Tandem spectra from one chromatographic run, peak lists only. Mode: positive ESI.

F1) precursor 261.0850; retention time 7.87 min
| m/z | rel. int. |
|---|---|
| 77.038 | 13 |
| 91.053 | 7 |
| 95.051 | 9 |
| 103.051 | 5 |
| 105.028 | 19 |
| 105.035 | 45 |
| 115.059 | 5 |
| 121.015 | 5 |
| 128.061 | 7 |
| 129.072 | 69 |
| 130.077 | 5 |
| 131.051 | 35 |
| 141.074 | 5 |
| 142.121 | 4 |
| 153.068 | 16 |
| 154.080 | 11 |
| 155.086 | 100 |
| 156.088 | 21 |
| 157.101 | 11 |
| 159.045 | 84 |
| 160.051 | 10 |
| 166.085 | 5 |
| 173.096 | 17 |
| 183.080 | 12 |
| 184.083 | 5 |
| 188.071 | 5 |
| 201.093 | 6 |
| 211.081 | 5 |
| 221.132 | 4 |
| 232.111 | 17 |
| 232.124 | 11 |
| 233.123 | 6 |
| 245.116 | 5 |
| 246.132 | 20 |
| 247.132 | 34 |
| 247.141 | 11 |

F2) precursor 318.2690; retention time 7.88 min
| m/z | rel. int. |
|---|---|
| 60.045 | 36 |
| 69.073 | 8 |
| 79.057 | 12 |
| 81.071 | 12 |
| 85.109 | 25 |
| 95.085 | 13 |
| 105.072 | 9 |
| 124.125 | 8 |
| 135.120 | 17 |
| 137.091 | 9 |
| 138.134 | 14 |
| 176.067 | 12 |
| 183.108 | 10 |
| 206.218 | 8 |
| 210.226 | 13 |
| 218.212 | 19 |
| 219.079 | 15 |
| 226.261 | 23 |
| 252.275 | 33 |
| 254.286 | 42 |
| 258.188 | 16 |
| 264.272 | 54 |
| 270.275 | 19 |
| 270.286 | 17 |
| 272.183 | 9 |
| 277.159 | 32 |
| 277.172 | 20 |
| 277.248 | 24 |
| 278.153 | 9 |
| 278.177 | 15 |
| 278.244 | 100 |
| 282.281 | 55 |
| 283.292 | 9 |
| 300.230 | 11 |
| 300.274 | 28 |
| 300.309 | 15 |

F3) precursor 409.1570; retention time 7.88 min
| m/z | rel. int. |
|---|---|
| 66.951 | 33 |
| 99.045 | 33 |
| 123.040 | 36 |
| 132.043 | 46 |
| 139.044 | 33 |
| 146.821 | 56 |
| 152.903 | 44 |
| 154.102 | 69 |
| 157.954 | 38 |
| 175.075 | 36 |
| 180.079 | 58 |
| 185.018 | 35 |
| 191.105 | 33 |
| 195.057 | 33 |
| 199.052 | 80 |
| 206.897 | 35 |
| 207.047 | 46 |
| 207.062 | 62 |
| 208.076 | 38 |
| 210.081 | 100 |
| 210.092 | 44 |
| 243.093 | 58 |
| 263.081 | 36 |
| 267.122 | 46 |
| 281.148 | 42 |
| 287.106 | 33 |
| 287.152 | 33 |
| 292.095 | 40 |
| 303.101 | 42 |
| 307.021 | 35 |
| 307.233 | 35 |
| 322.154 | 36 |
| 328.225 | 35 |
| 385.124 | 49 |
| 392.219 | 38 |
| 395.219 | 49 |

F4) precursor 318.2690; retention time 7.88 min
| m/z | rel. int. |
|---|---|
| 60.041 | 13 |
| 60.046 | 49 |
| 67.053 | 10 |
| 67.059 | 16 |
| 79.053 | 10 |
| 81.067 | 11 |
| 83.087 | 16 |
| 95.087 | 30 |
| 97.109 | 11 |
| 107.085 | 11 |
| 107.093 | 11 |
| 109.101 | 10 |
| 111.120 | 11 |
| 206.210 | 9 |
| 214.169 | 13 |
| 216.146 | 9 |
| 218.214 | 26 |
| 226.261 | 15 |
| 240.269 | 23 |
| 252.273 | 18 |
| 254.288 | 36 |
| 255.215 | 18 |
| 258.185 | 11 |
| 264.258 | 11 |
| 264.269 | 25 |
| 265.247 | 9 |
| 270.271 | 14 |
| 270.280 | 19 |
| 277.151 | 10 |
| 277.164 | 41 |
| 278.235 | 30 |
| 278.247 | 56 |
| 282.281 | 100 |
| 283.281 | 13 |
| 300.277 | 23 |
| 300.292 | 10 |

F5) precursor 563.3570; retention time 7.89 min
| m/z | rel. int. |
|---|---|
| 109.100 | 23 |
| 136.089 | 41 |
| 149.028 | 24 |
| 245.137 | 23 |
| 258.126 | 32 |
| 274.883 | 25 |
| 277.109 | 35 |
| 278.853 | 25 |
| 293.091 | 22 |
| 294.220 | 100 |
| 295.131 | 21 |
| 301.061 | 32 |
| 315.158 | 31 |
| 316.667 | 27 |
| 321.126 | 23 |
| 335.126 | 21 |
| 335.202 | 29 |
| 335.229 | 46 |
| 349.184 | 26 |
| 349.230 | 24 |
| 357.882 | 23 |
| 373.697 | 42 |
| 394.235 | 27 |
| 406.208 | 23 |
| 415.018 | 34 |
| 429.267 | 24 |
| 431.212 | 42 |
| 440.235 | 22 |
| 441.389 | 21 |
| 441.805 | 46 |
| 480.440 | 26 |
| 483.214 | 31 |
| 520.280 | 22 |
| 555.270 | 25 |
| 556.288 | 32 |

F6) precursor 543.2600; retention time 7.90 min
| m/z | rel. int. |
|---|---|
| 97.027 | 27 |
| 201.113 | 29 |
| 235.138 | 63 |
| 262.107 | 42 |
| 271.205 | 55 |
| 272.176 | 31 |
| 275.182 | 51 |
| 301.085 | 29 |
| 334.196 | 42 |
| 338.317 | 63 |
| 340.151 | 42 |
| 365.161 | 31 |
| 381.147 | 32 |
| 391.258 | 42 |
| 412.145 | 32 |
| 420.091 | 31 |
| 421.206 | 27 |
| 431.274 | 33 |
| 453.284 | 27 |
| 457.230 | 32 |
| 459.218 | 33 |
| 485.250 | 38 |
| 485.278 | 36 |
| 493.295 | 35 |
| 497.274 | 31 |
| 500.120 | 54 |
| 501.746 | 31 |
| 514.260 | 80 |
| 514.758 | 81 |
| 515.272 | 67 |
| 521.289 | 29 |
| 524.290 | 36 |
| 526.803 | 28 |
| 534.266 | 100 |
| 534.773 | 77 |
| 535.277 | 29 |

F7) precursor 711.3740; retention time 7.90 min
| m/z | rel. int. |
|---|---|
| 145.093 | 4 |
| 158.019 | 4 |
| 165.093 | 3 |
| 198.060 | 3 |
| 203.122 | 3 |
| 270.890 | 6 |
| 318.309 | 4 |
| 338.153 | 4 |
| 392.964 | 9 |
| 432.228 | 3 |
| 453.232 | 10 |
| 461.211 | 5 |
| 464.289 | 4 |
| 468.176 | 3 |
| 469.269 | 3 |
| 502.926 | 4 |
| 526.055 | 5 |
| 537.118 | 3 |
| 539.260 | 3 |
| 543.650 | 3 |
| 544.122 | 3 |
| 545.319 | 3 |
| 551.163 | 3 |
| 590.309 | 12 |
| 604.314 | 4 |
| 619.068 | 6 |
| 627.318 | 5 |
| 641.963 | 13 |
| 649.214 | 5 |
| 665.200 | 4 |
| 666.389 | 4 |
| 670.336 | 6 |
| 682.347 | 15 |
| 682.381 | 5 |
| 691.605 | 7 |
| 711.380 | 100 |

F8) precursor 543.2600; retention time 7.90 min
| m/z | rel. int. |
|---|---|
| 89.061 | 20 |
| 113.997 | 74 |
| 115.073 | 21 |
| 209.085 | 24 |
| 209.102 | 40 |
| 219.084 | 21 |
| 235.151 | 23 |
| 272.164 | 20 |
| 290.163 | 21 |
| 291.159 | 24 |
| 312.130 | 20 |
| 330.247 | 24 |
| 331.259 | 20 |
| 331.864 | 24 |
| 351.111 | 29 |
| 358.413 | 25 |
| 371.275 | 24 |
| 397.130 | 20 |
| 409.225 | 37 |
| 410.151 | 23 |
| 410.230 | 23 |
| 431.056 | 20 |
| 443.799 | 26 |
| 456.358 | 21 |
| 457.192 | 25 |
| 467.046 | 26 |
| 485.787 | 62 |
| 514.242 | 67 |
| 514.767 | 75 |
| 517.107 | 23 |
| 520.771 | 28 |
| 524.209 | 21 |
| 525.349 | 33 |
| 526.151 | 25 |
| 534.280 | 100 |
| 534.790 | 93 |

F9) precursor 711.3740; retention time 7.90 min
| m/z | rel. int. |
|---|---|
| 89.062 | 6 |
| 119.959 | 5 |
| 217.123 | 8 |
| 223.165 | 5 |
| 235.114 | 4 |
| 260.138 | 8 |
| 275.196 | 4 |
| 378.166 | 7 |
| 381.175 | 4 |
| 384.254 | 6 |
| 395.204 | 9 |
| 440.938 | 7 |
| 466.035 | 8 |
| 499.975 | 5 |
| 509.223 | 7 |
| 510.110 | 4 |
| 519.214 | 6 |
| 562.878 | 4 |
| 581.128 | 11 |
| 595.618 | 4 |
| 611.356 | 6 |
| 630.258 | 4 |
| 630.928 | 6 |
| 649.348 | 5 |
| 665.349 | 5 |
| 671.306 | 16 |
| 671.672 | 5 |
| 676.431 | 9 |
| 687.540 | 5 |
| 711.381 | 100 |

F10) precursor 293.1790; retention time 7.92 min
| m/z | rel. int. |
|---|---|
| 91.053 | 57 |
| 92.062 | 66 |
| 93.071 | 55 |
| 95.049 | 100 |
| 97.068 | 52 |
| 107.090 | 48 |
| 109.111 | 55 |
| 123.117 | 45 |
| 129.062 | 45 |
| 133.095 | 59 |
| 142.164 | 55 |
| 147.118 | 55 |
| 149.090 | 64 |
| 161.079 | 86 |
| 171.095 | 61 |
| 194.084 | 59 |
| 206.155 | 68 |
| 208.121 | 64 |
| 211.063 | 48 |
| 223.039 | 48 |
| 223.077 | 48 |
| 233.105 | 48 |
| 233.194 | 86 |
| 241.078 | 52 |
| 247.079 | 64 |
| 251.086 | 50 |
| 251.125 | 55 |
| 251.174 | 82 |
| 258.185 | 57 |
| 261.071 | 50 |
| 264.169 | 50 |
| 265.114 | 89 |
| 265.160 | 89 |
| 276.146 | 52 |
| 279.194 | 95 |
| 280.169 | 55 |

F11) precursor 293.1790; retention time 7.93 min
| m/z | rel. int. |
|---|---|
| 84.080 | 16 |
| 95.048 | 21 |
| 99.045 | 37 |
| 107.086 | 18 |
| 116.059 | 18 |
| 125.092 | 38 |
| 130.047 | 28 |
| 136.090 | 46 |
| 155.090 | 22 |
| 155.995 | 16 |
| 159.076 | 17 |
| 165.127 | 45 |
| 167.003 | 23 |
| 179.147 | 16 |
| 181.036 | 18 |
| 182.124 | 25 |
| 189.135 | 19 |
| 192.926 | 20 |
| 208.112 | 38 |
| 210.124 | 18 |
| 210.991 | 18 |
| 212.004 | 19 |
| 217.159 | 18 |
| 223.122 | 100 |
| 226.163 | 30 |
| 236.131 | 18 |
| 238.148 | 17 |
| 253.131 | 18 |
| 264.177 | 60 |
| 275.142 | 24 |
| 276.108 | 41 |
| 276.170 | 19 |
| 277.133 | 28 |
| 279.193 | 26 |
| 279.209 | 18 |
| 289.081 | 16 |

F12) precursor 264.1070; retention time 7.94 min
| m/z | rel. int. |
|---|---|
| 93.067 | 17 |
| 105.067 | 15 |
| 107.086 | 17 |
| 111.081 | 15 |
| 117.076 | 18 |
| 119.090 | 76 |
| 120.086 | 15 |
| 121.033 | 16 |
| 121.100 | 39 |
| 149.142 | 32 |
| 151.112 | 20 |
| 154.088 | 34 |
| 157.101 | 15 |
| 159.119 | 27 |
| 166.028 | 16 |
| 177.125 | 30 |
| 179.071 | 17 |
| 183.023 | 22 |
| 183.113 | 18 |
| 188.083 | 55 |
| 194.062 | 18 |
| 206.092 | 16 |
| 216.092 | 16 |
| 219.127 | 17 |
| 219.166 | 20 |
| 223.225 | 16 |
| 234.137 | 31 |
| 235.125 | 20 |
| 235.143 | 100 |
| 236.091 | 27 |
| 236.140 | 27 |
| 246.120 | 46 |
| 246.127 | 16 |
| 248.147 | 65 |
| 249.121 | 31 |
| 250.043 | 16 |

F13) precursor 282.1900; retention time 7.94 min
| m/z | rel. int. |
|---|---|
| 95.081 | 18 |
| 95.090 | 59 |
| 109.103 | 15 |
| 132.990 | 13 |
| 134.093 | 24 |
| 134.103 | 28 |
| 138.073 | 34 |
| 140.103 | 22 |
| 145.102 | 15 |
| 158.091 | 26 |
| 177.047 | 15 |
| 179.078 | 13 |
| 179.104 | 34 |
| 182.095 | 16 |
| 183.108 | 50 |
| 195.114 | 25 |
| 199.139 | 16 |
| 200.133 | 15 |
| 208.107 | 13 |
| 211.107 | 22 |
| 211.130 | 13 |
| 214.142 | 43 |
| 224.112 | 28 |
| 225.154 | 35 |
| 227.072 | 13 |
| 234.071 | 18 |
| 238.161 | 56 |
| 240.177 | 17 |
| 241.116 | 15 |
| 246.121 | 15 |
| 252.176 | 15 |
| 253.098 | 26 |
| 253.144 | 20 |
| 264.179 | 100 |
| 265.180 | 15 |
| 282.193 | 47 |

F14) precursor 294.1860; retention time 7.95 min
| m/z | rel. int. |
|---|---|
| 81.071 | 76 |
| 95.088 | 100 |
| 105.033 | 84 |
| 105.037 | 54 |
| 105.074 | 44 |
| 108.048 | 69 |
| 111.081 | 40 |
| 113.061 | 38 |
| 122.988 | 38 |
| 137.064 | 44 |
| 149.128 | 65 |
| 151.043 | 58 |
| 157.103 | 38 |
| 165.104 | 100 |
| 168.093 | 75 |
| 171.106 | 40 |
| 175.119 | 38 |
| 177.089 | 58 |
| 181.099 | 42 |
| 190.168 | 53 |
| 192.093 | 60 |
| 193.089 | 100 |
| 201.054 | 64 |
| 207.075 | 82 |
| 220.048 | 47 |
| 221.116 | 44 |
| 231.958 | 45 |
| 236.148 | 73 |
| 239.107 | 47 |
| 245.135 | 67 |
| 249.150 | 44 |
| 253.173 | 45 |
| 276.170 | 47 |
| 278.155 | 45 |
| 279.206 | 76 |
| 290.907 | 53 |

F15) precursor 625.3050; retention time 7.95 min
| m/z | rel. int. |
|---|---|
| 172.146 | 42 |
| 211.092 | 40 |
| 251.102 | 36 |
| 260.935 | 42 |
| 263.085 | 42 |
| 282.171 | 38 |
| 319.828 | 44 |
| 332.138 | 42 |
| 341.874 | 56 |
| 348.172 | 40 |
| 388.178 | 38 |
| 394.785 | 60 |
| 402.265 | 40 |
| 438.197 | 52 |
| 438.229 | 44 |
| 439.209 | 50 |
| 455.060 | 46 |
| 475.344 | 56 |
| 495.269 | 48 |
| 501.961 | 60 |
| 504.317 | 46 |
| 520.645 | 38 |
| 547.199 | 42 |
| 549.256 | 82 |
| 563.334 | 38 |
| 566.142 | 40 |
| 566.182 | 80 |
| 579.333 | 44 |
| 579.379 | 52 |
| 585.305 | 54 |
| 585.335 | 42 |
| 600.844 | 42 |
| 602.235 | 100 |
| 606.645 | 52 |
| 608.330 | 42 |
| 608.407 | 54 |

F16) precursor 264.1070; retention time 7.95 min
| m/z | rel. int. |
|---|---|
| 67.055 | 31 |
| 69.074 | 25 |
| 93.064 | 17 |
| 93.069 | 33 |
| 105.037 | 26 |
| 107.087 | 17 |
| 119.085 | 54 |
| 119.095 | 26 |
| 121.104 | 34 |
| 131.090 | 17 |
| 132.078 | 16 |
| 135.081 | 45 |
| 137.094 | 21 |
| 144.086 | 15 |
| 148.116 | 24 |
| 149.044 | 28 |
| 149.105 | 19 |
| 149.129 | 32 |
| 159.118 | 28 |
| 165.022 | 26 |
| 176.144 | 15 |
| 177.131 | 100 |
| 187.115 | 27 |
| 194.105 | 19 |
| 202.069 | 24 |
| 204.112 | 36 |
| 205.118 | 30 |
| 205.133 | 15 |
| 208.118 | 28 |
| 219.120 | 21 |
| 222.132 | 85 |
| 230.010 | 15 |
| 235.147 | 21 |
| 236.144 | 28 |
| 249.125 | 49 |
| 249.163 | 17 |

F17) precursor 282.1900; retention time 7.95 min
| m/z | rel. int. |
|---|---|
| 81.072 | 49 |
| 81.079 | 64 |
| 83.089 | 51 |
| 96.094 | 27 |
| 100.113 | 28 |
| 106.069 | 23 |
| 109.099 | 40 |
| 111.080 | 28 |
| 131.089 | 22 |
| 134.095 | 48 |
| 134.103 | 22 |
| 137.132 | 27 |
| 137.137 | 71 |
| 140.109 | 25 |
| 157.106 | 26 |
| 160.050 | 25 |
| 187.113 | 24 |
| 195.075 | 30 |
| 198.133 | 24 |
| 199.180 | 31 |
| 200.048 | 23 |
| 200.073 | 25 |
| 205.167 | 35 |
| 210.131 | 58 |
| 212.144 | 23 |
| 214.126 | 25 |
| 221.113 | 25 |
| 226.156 | 24 |
| 234.091 | 23 |
| 238.165 | 28 |
| 242.152 | 25 |
| 252.176 | 31 |
| 264.172 | 46 |
| 264.189 | 100 |
| 265.200 | 38 |
| 267.123 | 23 |

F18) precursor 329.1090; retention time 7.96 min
| m/z | rel. int. |
|---|---|
| 119.092 | 6 |
| 121.102 | 9 |
| 122.107 | 3 |
| 124.113 | 2 |
| 129.057 | 4 |
| 133.106 | 6 |
| 135.080 | 5 |
| 135.118 | 3 |
| 135.128 | 8 |
| 136.089 | 2 |
| 149.098 | 14 |
| 149.108 | 5 |
| 149.132 | 16 |
| 150.133 | 4 |
| 159.109 | 3 |
| 159.121 | 22 |
| 172.100 | 3 |
| 177.129 | 93 |
| 178.129 | 8 |
| 178.137 | 6 |
| 182.049 | 3 |
| 187.111 | 10 |
| 189.088 | 3 |
| 196.075 | 6 |
| 205.119 | 37 |
| 205.127 | 100 |
| 206.134 | 13 |
| 224.111 | 3 |
| 225.977 | 3 |
| 233.124 | 4 |
| 233.783 | 2 |
| 237.153 | 5 |
| 265.144 | 3 |
| 265.155 | 4 |
| 289.158 | 4 |
| 289.170 | 6 |

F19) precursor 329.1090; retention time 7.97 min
| m/z | rel. int. |
|---|---|
| 83.095 | 3 |
| 84.049 | 4 |
| 86.075 | 3 |
| 107.092 | 2 |
| 119.085 | 2 |
| 121.100 | 8 |
| 124.086 | 3 |
| 135.080 | 8 |
| 135.119 | 4 |
| 149.095 | 10 |
| 149.133 | 9 |
| 149.148 | 4 |
| 159.112 | 3 |
| 159.120 | 13 |
| 160.122 | 3 |
| 163.112 | 3 |
| 173.103 | 2 |
| 177.124 | 77 |
| 177.133 | 84 |
| 178.130 | 11 |
| 187.115 | 7 |
| 188.124 | 6 |
| 191.920 | 2 |
| 195.105 | 2 |
| 205.123 | 100 |
| 206.129 | 18 |
| 209.162 | 2 |
| 216.155 | 2 |
| 220.082 | 2 |
| 237.150 | 6 |
| 265.140 | 3 |
| 272.118 | 2 |
| 288.148 | 3 |
| 289.130 | 3 |
| 289.161 | 5 |
| 312.276 | 5 |

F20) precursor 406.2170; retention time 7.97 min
| m/z | rel. int. |
|---|---|
| 177.128 | 23 |
| 205.123 | 75 |
| 206.127 | 7 |
| 209.157 | 2 |
| 233.118 | 11 |
| 237.149 | 29 |
| 238.153 | 3 |
| 265.144 | 100 |
| 266.148 | 11 |
| 269.175 | 14 |
| 297.170 | 4 |

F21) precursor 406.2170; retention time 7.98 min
| m/z | rel. int. |
|---|---|
| 177.129 | 20 |
| 205.123 | 79 |
| 206.127 | 6 |
| 209.158 | 2 |
| 233.118 | 12 |
| 237.151 | 27 |
| 238.156 | 3 |
| 265.144 | 100 |
| 266.150 | 11 |
| 269.176 | 12 |
| 297.172 | 6 |
| 329.205 | 2 |

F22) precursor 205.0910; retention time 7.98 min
| m/z | rel. int. |
|---|---|
| 67.053 | 8 |
| 70.987 | 13 |
| 77.041 | 14 |
| 79.055 | 17 |
| 91.056 | 100 |
| 93.069 | 29 |
| 93.075 | 16 |
| 95.088 | 16 |
| 105.070 | 35 |
| 107.086 | 92 |
| 115.057 | 17 |
| 117.067 | 12 |
| 117.072 | 13 |
| 119.085 | 53 |
| 121.101 | 54 |
| 122.077 | 9 |
| 127.054 | 11 |
| 129.070 | 51 |
| 129.079 | 17 |
| 130.068 | 11 |
| 133.111 | 9 |
| 135.081 | 17 |
| 135.128 | 8 |
| 144.096 | 26 |
| 145.072 | 10 |
| 145.097 | 9 |
| 145.104 | 24 |
| 149.096 | 38 |
| 149.111 | 10 |
| 153.064 | 17 |
| 163.075 | 10 |
| 163.112 | 20 |
| 163.118 | 9 |
| 164.061 | 16 |
| 177.137 | 15 |
| 190.093 | 10 |

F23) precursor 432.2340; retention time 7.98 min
| m/z | rel. int. |
|---|---|
| 105.036 | 6 |
| 105.066 | 6 |
| 119.084 | 27 |
| 119.089 | 16 |
| 129.128 | 5 |
| 134.105 | 7 |
| 159.010 | 6 |
| 168.004 | 7 |
| 173.015 | 17 |
| 177.127 | 13 |
| 201.100 | 7 |
| 204.984 | 8 |
| 205.127 | 59 |
| 207.092 | 8 |
| 224.011 | 5 |
| 233.114 | 10 |
| 236.026 | 5 |
| 237.142 | 16 |
| 237.153 | 31 |
| 247.139 | 22 |
| 251.170 | 6 |
| 265.146 | 100 |
| 265.155 | 42 |
| 266.159 | 26 |
| 269.168 | 5 |
| 269.181 | 11 |
| 281.136 | 6 |
| 297.168 | 12 |
| 308.091 | 6 |
| 310.878 | 6 |
| 319.241 | 11 |
| 329.191 | 13 |
| 333.219 | 6 |
| 357.196 | 6 |
| 370.253 | 7 |
| 414.209 | 6 |

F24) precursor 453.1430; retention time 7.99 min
| m/z | rel. int. |
|---|---|
| 122.096 | 29 |
| 184.067 | 29 |
| 197.049 | 29 |
| 198.105 | 54 |
| 202.018 | 32 |
| 210.076 | 28 |
| 211.134 | 35 |
| 213.005 | 41 |
| 229.080 | 37 |
| 235.130 | 35 |
| 236.141 | 34 |
| 239.128 | 37 |
| 242.175 | 31 |
| 245.095 | 56 |
| 245.112 | 26 |
| 253.855 | 28 |
| 259.206 | 60 |
| 271.081 | 38 |
| 289.114 | 100 |
| 297.129 | 35 |
| 299.201 | 41 |
| 302.055 | 28 |
| 318.061 | 29 |
| 320.891 | 87 |
| 352.879 | 29 |
| 361.259 | 29 |
| 368.116 | 41 |
| 412.039 | 34 |
| 412.994 | 69 |
| 413.197 | 31 |
| 416.253 | 56 |
| 426.234 | 35 |
| 442.264 | 28 |

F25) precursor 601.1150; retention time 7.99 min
| m/z | rel. int. |
|---|---|
| 137.102 | 3 |
| 149.023 | 8 |
| 171.004 | 3 |
| 207.067 | 24 |
| 207.082 | 6 |
| 229.046 | 100 |
| 230.051 | 14 |
| 230.066 | 3 |
| 272.896 | 2 |
| 285.151 | 2 |
| 355.097 | 3 |
| 388.757 | 5 |
| 395.085 | 3 |
| 399.255 | 4 |
| 413.119 | 3 |
| 413.137 | 9 |
| 435.100 | 3 |
| 435.114 | 6 |
| 435.133 | 2 |
| 436.259 | 2 |
| 445.218 | 4 |
| 477.282 | 4 |
| 520.299 | 2 |
| 536.842 | 3 |
| 544.272 | 2 |

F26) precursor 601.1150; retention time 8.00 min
| m/z | rel. int. |
|---|---|
| 87.062 | 4 |
| 117.092 | 3 |
| 147.121 | 2 |
| 149.022 | 3 |
| 153.090 | 3 |
| 185.061 | 2 |
| 207.065 | 30 |
| 229.050 | 100 |
| 229.082 | 3 |
| 230.049 | 9 |
| 230.062 | 6 |
| 284.132 | 3 |
| 295.149 | 2 |
| 297.145 | 2 |
| 319.160 | 3 |
| 358.123 | 4 |
| 383.688 | 2 |
| 388.235 | 2 |
| 395.058 | 2 |
| 395.071 | 3 |
| 395.086 | 2 |
| 399.203 | 2 |
| 413.153 | 3 |
| 429.137 | 2 |
| 435.111 | 19 |
| 436.108 | 6 |
| 444.217 | 4 |
| 444.236 | 2 |
| 471.974 | 3 |
| 493.245 | 3 |
| 499.222 | 3 |
| 510.227 | 2 |
| 516.923 | 2 |
| 527.274 | 2 |
| 583.300 | 2 |
| 590.784 | 2 |

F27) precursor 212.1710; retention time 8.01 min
| m/z | rel. int. |
|---|---|
| 55.054 | 3 |
| 57.039 | 3 |
| 74.062 | 7 |
| 74.065 | 2 |
| 79.057 | 6 |
| 83.080 | 2 |
| 88.076 | 22 |
| 88.951 | 5 |
| 88.959 | 3 |
| 102.090 | 3 |
| 130.070 | 2 |
| 130.123 | 100 |
| 130.131 | 19 |
| 142.079 | 2 |
| 168.081 | 2 |
| 171.018 | 3 |
| 175.066 | 2 |

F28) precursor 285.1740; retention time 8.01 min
| m/z | rel. int. |
|---|---|
| 81.033 | 22 |
| 96.085 | 22 |
| 105.069 | 30 |
| 121.098 | 26 |
| 135.118 | 100 |
| 151.118 | 25 |
| 155.088 | 24 |
| 162.934 | 21 |
| 168.093 | 39 |
| 171.107 | 25 |
| 174.124 | 22 |
| 181.023 | 27 |
| 184.006 | 23 |
| 185.133 | 23 |
| 188.114 | 22 |
| 191.111 | 31 |
| 199.133 | 22 |
| 208.134 | 24 |
| 209.137 | 23 |
| 214.158 | 23 |
| 215.171 | 38 |
| 228.177 | 58 |
| 235.069 | 48 |
| 237.147 | 25 |
| 241.105 | 27 |
| 242.132 | 39 |
| 245.178 | 36 |
| 257.230 | 32 |
| 267.156 | 31 |
| 268.048 | 22 |
| 268.144 | 33 |
| 268.168 | 49 |
| 268.181 | 23 |
| 268.205 | 22 |
| 269.031 | 24 |
| 270.231 | 23 |

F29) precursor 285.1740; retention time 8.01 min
| m/z | rel. int. |
|---|---|
| 67.055 | 56 |
| 106.077 | 86 |
| 111.012 | 26 |
| 118.969 | 33 |
| 121.105 | 40 |
| 126.071 | 29 |
| 137.133 | 33 |
| 155.095 | 26 |
| 160.116 | 85 |
| 162.128 | 55 |
| 182.111 | 34 |
| 191.107 | 37 |
| 193.106 | 32 |
| 193.128 | 33 |
| 197.139 | 27 |
| 200.958 | 34 |
| 204.077 | 47 |
| 208.120 | 32 |
| 209.056 | 40 |
| 214.155 | 42 |
| 225.077 | 29 |
| 226.153 | 34 |
| 226.934 | 40 |
| 240.242 | 33 |
| 241.164 | 52 |
| 243.199 | 27 |
| 244.166 | 27 |
| 255.127 | 33 |
| 257.091 | 27 |
| 257.179 | 29 |
| 267.180 | 33 |
| 267.209 | 36 |
| 268.037 | 100 |
| 268.175 | 79 |
| 270.228 | 29 |
| 282.232 | 27 |

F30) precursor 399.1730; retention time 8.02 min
| m/z | rel. int. |
|---|---|
| 109.102 | 30 |
| 121.097 | 19 |
| 167.104 | 24 |
| 182.157 | 20 |
| 187.182 | 28 |
| 190.126 | 27 |
| 197.072 | 18 |
| 199.077 | 31 |
| 206.101 | 23 |
| 209.082 | 18 |
| 209.138 | 38 |
| 213.065 | 41 |
| 214.925 | 32 |
| 224.193 | 18 |
| 241.080 | 22 |
| 263.215 | 18 |
| 269.058 | 28 |
| 269.113 | 22 |
| 275.128 | 18 |
| 281.215 | 23 |
| 297.130 | 100 |
| 300.185 | 20 |
| 300.846 | 32 |
| 313.165 | 19 |
| 317.160 | 30 |
| 327.139 | 37 |
| 339.212 | 23 |
| 339.233 | 23 |
| 343.139 | 40 |
| 343.255 | 23 |
| 359.194 | 20 |
| 359.216 | 56 |
| 359.229 | 49 |
| 367.115 | 30 |
| 381.289 | 19 |
| 382.317 | 20 |

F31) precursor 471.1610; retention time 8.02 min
| m/z | rel. int. |
|---|---|
| 163.022 | 3 |
| 167.986 | 2 |
| 171.005 | 2 |
| 177.099 | 3 |
| 178.092 | 5 |
| 205.092 | 4 |
| 209.123 | 2 |
| 211.008 | 2 |
| 213.086 | 3 |
| 221.093 | 2 |
| 234.146 | 5 |
| 238.125 | 3 |
| 240.989 | 3 |
| 268.183 | 4 |
| 269.139 | 3 |
| 271.191 | 3 |
| 287.189 | 2 |
| 293.118 | 4 |
| 294.203 | 10 |
| 307.068 | 3 |
| 307.154 | 12 |
| 314.161 | 3 |
| 351.142 | 100 |
| 352.143 | 3 |
| 352.293 | 2 |
| 360.286 | 2 |
| 393.112 | 3 |
| 395.111 | 3 |
| 402.272 | 3 |
| 407.225 | 3 |
| 410.181 | 3 |
| 411.199 | 11 |
| 412.193 | 6 |
| 435.701 | 2 |
| 438.278 | 3 |
| 455.186 | 3 |

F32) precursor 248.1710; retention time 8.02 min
| m/z | rel. int. |
|---|---|
| 105.060 | 45 |
| 105.067 | 83 |
| 107.022 | 68 |
| 120.079 | 47 |
| 120.096 | 53 |
| 122.030 | 94 |
| 124.079 | 61 |
| 124.085 | 57 |
| 124.094 | 60 |
| 125.095 | 64 |
| 133.090 | 51 |
| 135.984 | 49 |
| 136.116 | 51 |
| 147.114 | 51 |
| 148.086 | 47 |
| 155.089 | 100 |
| 156.079 | 47 |
| 159.114 | 53 |
| 166.958 | 45 |
| 167.059 | 45 |
| 171.093 | 51 |
| 171.130 | 47 |
| 180.070 | 45 |
| 188.137 | 47 |
| 189.126 | 49 |
| 192.090 | 47 |
| 200.081 | 49 |
| 205.181 | 55 |
| 206.194 | 49 |
| 216.190 | 51 |
| 230.187 | 53 |
| 231.176 | 51 |
| 232.119 | 98 |
| 233.127 | 83 |
| 242.968 | 53 |
| 246.122 | 47 |

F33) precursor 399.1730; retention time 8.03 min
| m/z | rel. int. |
|---|---|
| 105.035 | 20 |
| 121.061 | 15 |
| 149.063 | 20 |
| 156.065 | 13 |
| 156.078 | 20 |
| 165.060 | 12 |
| 206.095 | 34 |
| 206.112 | 50 |
| 211.061 | 12 |
| 214.085 | 29 |
| 225.136 | 21 |
| 231.151 | 14 |
| 232.177 | 25 |
| 243.105 | 16 |
| 243.118 | 13 |
| 265.156 | 12 |
| 267.117 | 25 |
| 271.079 | 13 |
| 273.165 | 26 |
| 277.159 | 13 |
| 278.148 | 18 |
| 292.101 | 12 |
| 297.118 | 14 |
| 300.204 | 18 |
| 327.147 | 45 |
| 341.111 | 13 |
| 343.141 | 100 |
| 344.151 | 16 |
| 358.204 | 17 |
| 359.149 | 13 |
| 359.179 | 20 |
| 359.246 | 63 |
| 363.214 | 18 |
| 364.247 | 15 |
| 381.323 | 14 |
| 382.158 | 46 |

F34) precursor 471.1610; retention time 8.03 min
| m/z | rel. int. |
|---|---|
| 125.101 | 5 |
| 135.118 | 6 |
| 152.086 | 6 |
| 158.978 | 4 |
| 164.005 | 4 |
| 177.085 | 8 |
| 177.094 | 5 |
| 229.127 | 9 |
| 236.128 | 4 |
| 242.141 | 7 |
| 245.131 | 4 |
| 288.097 | 5 |
| 289.126 | 4 |
| 307.133 | 5 |
| 307.148 | 7 |
| 314.195 | 4 |
| 323.148 | 7 |
| 330.158 | 5 |
| 351.143 | 100 |
| 351.160 | 36 |
| 352.157 | 15 |
| 369.156 | 4 |
| 370.192 | 4 |
| 389.846 | 4 |
| 390.832 | 4 |
| 398.300 | 4 |
| 411.203 | 26 |
| 412.151 | 12 |
| 412.218 | 4 |
| 414.197 | 4 |
| 430.184 | 4 |
| 431.219 | 8 |
| 431.275 | 15 |
| 454.289 | 4 |
| 458.163 | 9 |
| 463.737 | 6 |

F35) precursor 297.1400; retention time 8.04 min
| m/z | rel. int. |
|---|---|
| 97.073 | 2 |
| 105.070 | 10 |
| 105.079 | 7 |
| 107.080 | 3 |
| 107.085 | 5 |
| 119.085 | 6 |
| 120.097 | 4 |
| 121.063 | 3 |
| 121.101 | 18 |
| 121.109 | 6 |
| 131.085 | 3 |
| 131.093 | 5 |
| 133.068 | 3 |
| 133.115 | 4 |
| 135.080 | 16 |
| 140.917 | 3 |
| 145.107 | 3 |
| 149.100 | 10 |
| 149.132 | 11 |
| 159.117 | 22 |
| 159.129 | 4 |
| 163.111 | 3 |
| 163.117 | 3 |
| 177.127 | 100 |
| 178.134 | 4 |
| 187.108 | 6 |
| 205.125 | 50 |
| 206.128 | 9 |
| 215.079 | 3 |
| 237.150 | 5 |
| 240.099 | 4 |
| 242.160 | 2 |
| 256.184 | 4 |
| 257.193 | 2 |
| 279.108 | 3 |
| 280.205 | 3 |

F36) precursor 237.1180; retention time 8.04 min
| m/z | rel. int. |
|---|---|
| 71.069 | 15 |
| 83.052 | 20 |
| 91.060 | 51 |
| 93.072 | 66 |
| 105.061 | 17 |
| 105.074 | 20 |
| 107.085 | 24 |
| 108.090 | 16 |
| 108.095 | 28 |
| 117.068 | 26 |
| 119.086 | 51 |
| 121.099 | 48 |
| 121.106 | 54 |
| 123.081 | 38 |
| 130.080 | 23 |
| 131.083 | 52 |
| 135.086 | 18 |
| 135.115 | 19 |
| 144.094 | 27 |
| 145.111 | 32 |
| 148.102 | 17 |
| 149.095 | 60 |
| 149.137 | 18 |
| 154.026 | 20 |
| 159.119 | 100 |
| 169.109 | 16 |
| 170.095 | 17 |
| 177.131 | 80 |
| 178.079 | 25 |
| 178.129 | 18 |
| 181.096 | 58 |
| 208.085 | 19 |
| 208.096 | 27 |
| 210.127 | 24 |
| 221.112 | 22 |
| 222.124 | 62 |

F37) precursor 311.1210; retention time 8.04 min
| m/z | rel. int. |
|---|---|
| 71.017 | 11 |
| 93.068 | 24 |
| 107.082 | 19 |
| 109.100 | 13 |
| 111.079 | 25 |
| 121.054 | 9 |
| 121.064 | 16 |
| 124.889 | 16 |
| 129.069 | 8 |
| 131.090 | 15 |
| 135.076 | 13 |
| 135.083 | 46 |
| 142.129 | 10 |
| 149.091 | 15 |
| 149.098 | 38 |
| 149.137 | 38 |
| 151.147 | 13 |
| 159.108 | 11 |
| 159.114 | 22 |
| 159.122 | 26 |
| 163.046 | 11 |
| 172.061 | 22 |
| 177.128 | 100 |
| 178.133 | 19 |
| 187.112 | 9 |
| 199.141 | 10 |
| 205.122 | 98 |
| 209.165 | 10 |
| 211.115 | 20 |
| 223.149 | 16 |
| 225.079 | 14 |
| 235.210 | 12 |
| 266.042 | 11 |
| 267.160 | 9 |
| 282.190 | 12 |
| 294.238 | 13 |

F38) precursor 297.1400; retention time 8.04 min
| m/z | rel. int. |
|---|---|
| 91.057 | 7 |
| 99.087 | 2 |
| 107.083 | 4 |
| 107.089 | 3 |
| 119.088 | 4 |
| 121.064 | 4 |
| 121.101 | 13 |
| 131.084 | 3 |
| 135.074 | 2 |
| 135.081 | 3 |
| 135.125 | 5 |
| 136.083 | 3 |
| 140.921 | 3 |
| 145.101 | 2 |
| 145.107 | 6 |
| 149.098 | 15 |
| 149.130 | 5 |
| 149.138 | 10 |
| 150.101 | 3 |
| 159.119 | 19 |
| 159.125 | 7 |
| 163.114 | 2 |
| 164.120 | 4 |
| 173.034 | 2 |
| 173.130 | 2 |
| 177.129 | 100 |
| 177.170 | 2 |
| 178.131 | 8 |
| 187.108 | 10 |
| 195.084 | 3 |
| 200.108 | 2 |
| 205.122 | 49 |
| 205.137 | 7 |
| 206.128 | 8 |
| 270.116 | 2 |
| 280.206 | 3 |

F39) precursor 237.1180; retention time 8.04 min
| m/z | rel. int. |
|---|---|
| 93.071 | 44 |
| 93.076 | 19 |
| 105.071 | 34 |
| 107.084 | 25 |
| 107.091 | 15 |
| 108.089 | 8 |
| 108.104 | 11 |
| 117.069 | 12 |
| 119.084 | 38 |
| 121.066 | 13 |
| 121.099 | 26 |
| 121.107 | 20 |
| 131.085 | 9 |
| 134.116 | 10 |
| 135.114 | 9 |
| 136.996 | 9 |
| 144.093 | 10 |
| 145.103 | 11 |
| 149.098 | 11 |
| 149.133 | 10 |
| 155.008 | 13 |
| 159.113 | 11 |
| 159.122 | 10 |
| 160.130 | 7 |
| 177.132 | 28 |
| 178.136 | 14 |
| 181.089 | 7 |
| 182.073 | 9 |
| 195.104 | 15 |
| 205.086 | 14 |
| 208.092 | 11 |
| 208.115 | 15 |
| 209.115 | 15 |
| 222.108 | 15 |
| 222.124 | 100 |
| 223.134 | 8 |

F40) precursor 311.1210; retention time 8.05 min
| m/z | rel. int. |
|---|---|
| 69.033 | 8 |
| 80.056 | 8 |
| 91.052 | 8 |
| 93.074 | 7 |
| 113.058 | 10 |
| 119.089 | 20 |
| 121.101 | 20 |
| 122.105 | 13 |
| 130.966 | 8 |
| 131.082 | 20 |
| 132.086 | 20 |
| 132.093 | 9 |
| 133.101 | 13 |
| 135.087 | 7 |
| 149.093 | 8 |
| 149.132 | 18 |
| 152.102 | 8 |
| 158.114 | 10 |
| 159.120 | 30 |
| 165.057 | 9 |
| 171.087 | 8 |
| 177.130 | 100 |
| 177.142 | 15 |
| 178.138 | 11 |
| 191.072 | 8 |
| 205.123 | 50 |
| 206.134 | 8 |
| 217.165 | 7 |
| 223.142 | 25 |
| 228.137 | 12 |
| 258.186 | 8 |
| 270.188 | 17 |
| 275.201 | 8 |
| 293.188 | 16 |
| 294.228 | 10 |
| 303.192 | 8 |

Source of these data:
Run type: blank
Study: CoverCrop RootExudates LCMS/MS DDA
Keywords: cover crops
